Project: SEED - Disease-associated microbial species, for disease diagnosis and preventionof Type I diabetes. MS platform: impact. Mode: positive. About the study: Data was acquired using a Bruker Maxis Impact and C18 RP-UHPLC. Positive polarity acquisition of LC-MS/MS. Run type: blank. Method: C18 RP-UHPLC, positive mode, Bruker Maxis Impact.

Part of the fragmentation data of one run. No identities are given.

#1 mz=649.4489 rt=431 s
649.4514,100 649.3428,5

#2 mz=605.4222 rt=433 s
605.4240,100 473.3033,6

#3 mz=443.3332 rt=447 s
443.3332,100 315.0958,5

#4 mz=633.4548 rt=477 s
633.4557,100 538.7813,7 226.9510,5

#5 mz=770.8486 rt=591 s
226.9517,100 362.9265,27 158.9647,16
430.9111,11 294.9366,5 498.8988,4

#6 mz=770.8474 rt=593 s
226.9508,100 362.9254,19 158.9633,14
430.9200,12 90.9796,6 294.9371,5
227.9524,4 498.9088,3

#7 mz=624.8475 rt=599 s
622.0291,100 623.0325,17 226.9505,11
540.0098,9 158.9630,5 621.4158,5
216.9215,5 558.0197,4

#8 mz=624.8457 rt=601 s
622.0289,100 623.0316,20 226.9508,13
216.9231,10 540.0051,6 158.9638,5
621.4169,4 477.9884,4

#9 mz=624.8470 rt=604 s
622.0295,100 226.9504,21 623.0339,19
216.9240,10 540.0046,10 158.9641,9
621.4161,6 477.9887,6 393.9688,4
622.4180,4 218.9185,4 455.9866,3

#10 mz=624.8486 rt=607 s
622.0287,100 623.0320,18 226.9508,16
540.0063,12 216.9226,12 158.9637,9
621.4236,5 218.9182,5 415.9702,4
477.9866,4 475.9952,3 622.4290,3
558.0151,3

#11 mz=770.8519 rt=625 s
226.9513,100 362.9264,21 158.9638,15
430.9142,9 294.9394,7 227.9538,4

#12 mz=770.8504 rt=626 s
226.9514,100 158.9648,21 362.9255,19
294.9405,9 430.9108,8 227.9532,5
90.9778,4 265.9613,3

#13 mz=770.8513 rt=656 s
226.9511,100 362.9260,23 158.9643,15
430.9135,15 294.9386,8 90.9763,6
498.9017,3 227.9559,3

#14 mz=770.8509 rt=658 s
226.9518,100 362.9276,25 158.9647,19
430.9137,13 294.9377,6 227.9530,4
90.9774,3 265.9593,3

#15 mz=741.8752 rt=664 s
226.9507,100 265.9625,83 158.9640,20
129.9879,17 200.9512,13 197.9721,13
401.9325,11 268.9631,8 294.9388,7
362.9294,6 266.9655,6 430.9106,5
90.9769,5

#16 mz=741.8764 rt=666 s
265.9616,100 226.9510,79 158.9641,29
129.9874,17 401.9344,16 200.9506,12
333.9522,11 197.9736,9 362.9252,9
266.9624,7 469.9245,7 227.9531,6
430.9117,6

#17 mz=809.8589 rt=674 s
265.9622,100 226.9500,70 158.9639,25
469.9244,23 401.9392,18 362.9236,16
430.9113,12 129.9889,11 90.9769,9
294.9387,8 333.9548,7 198.9561,7
266.9683,6 537.9094,5

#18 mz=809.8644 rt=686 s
265.9621,100 226.9506,74 158.9651,30
401.9376,23 469.9272,17 129.9887,15
362.9279,9 430.9122,8 266.9619,7
90.9764,5 197.9783,5

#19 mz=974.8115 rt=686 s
430.9130,100 226.9511,95 362.9259,60
498.9007,37 566.8881,24 634.8746,20
294.9380,19 158.9631,9 362.8852,8
702.8736,8 265.9597,7 363.9275,7
431.9124,6 635.8831,5 432.9193,5
499.9016,5 567.8953,4 90.9771,4

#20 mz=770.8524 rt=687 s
226.9515,100 362.9277,22 430.9142,16
158.9643,15 294.9398,9 227.9532,5

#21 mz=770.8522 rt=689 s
226.9510,100 362.9269,21 158.9650,14
430.9127,12 294.9391,8 90.9769,4
227.9554,3

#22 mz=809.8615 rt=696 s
226.9513,100 265.9622,93 401.9360,20
129.9878,17 158.9643,16 362.9287,15
430.9152,13 469.9196,13 333.9555,6
197.9782,6 90.9781,6 294.9451,5
226.9179,5

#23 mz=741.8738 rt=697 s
226.9519,100 265.9618,97 129.9883,26
158.9647,26 362.9259,22 401.9395,16
90.9778,15 197.9767,11 200.9526,10
266.9634,9 268.9617,8 469.9255,7
333.9452,7 430.9140,6 336.9249,5
227.9523,5 294.9404,4

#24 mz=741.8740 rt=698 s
265.9618,100 226.9521,71 158.9642,19
129.9883,14 401.9400,14 266.9664,13
362.9259,10 197.9759,8 200.9540,7
90.9783,6 469.9160,6 294.9391,5
430.9251,4 333.9452,4 227.9495,4

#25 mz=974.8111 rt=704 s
226.9510,100 430.9134,98 362.9262,68
498.9011,29 566.8873,22 294.9416,15
634.8771,13 702.8576,9 158.9661,8
431.9230,7 432.9202,6 227.9560,4
363.9303,4 499.9013,3 430.8491,3
770.8522,3

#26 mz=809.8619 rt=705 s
226.9517,100 265.9625,89 401.9379,29
158.9641,25 362.9275,25 469.9194,13
268.9649,10 129.9885,10 197.9743,9
90.9782,7 294.9345,7 430.9189,6
266.9683,5 498.8994,4 304.9716,4

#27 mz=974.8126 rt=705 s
430.9143,100 226.9514,95 362.9262,80
566.8932,26 498.9027,25 634.8781,12
294.9388,12 702.8588,9 158.9632,8
363.9313,7 265.9619,6 431.9135,5
90.9780,5 227.9553,4 770.8403,4

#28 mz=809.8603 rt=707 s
226.9519,100 265.9614,88 362.9262,27
401.9366,23 469.9223,16 430.9128,13
158.9644,10 333.9485,8 129.9858,7
294.9389,7 537.9092,6 90.9763,6
266.9613,6 470.9315,5

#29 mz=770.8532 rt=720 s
226.9514,100 362.9253,25 158.9639,14
430.9134,11 294.9401,8 90.9779,4
498.9050,4 227.9557,3

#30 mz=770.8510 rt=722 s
226.9512,100 362.9267,28 158.9645,15
430.9119,12 294.9370,8 90.9767,6
227.9566,3 363.9297,3

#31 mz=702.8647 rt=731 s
226.9518,100 158.9645,18 362.9277,16
430.9154,6 90.9775,6 294.9397,5
227.9550,3
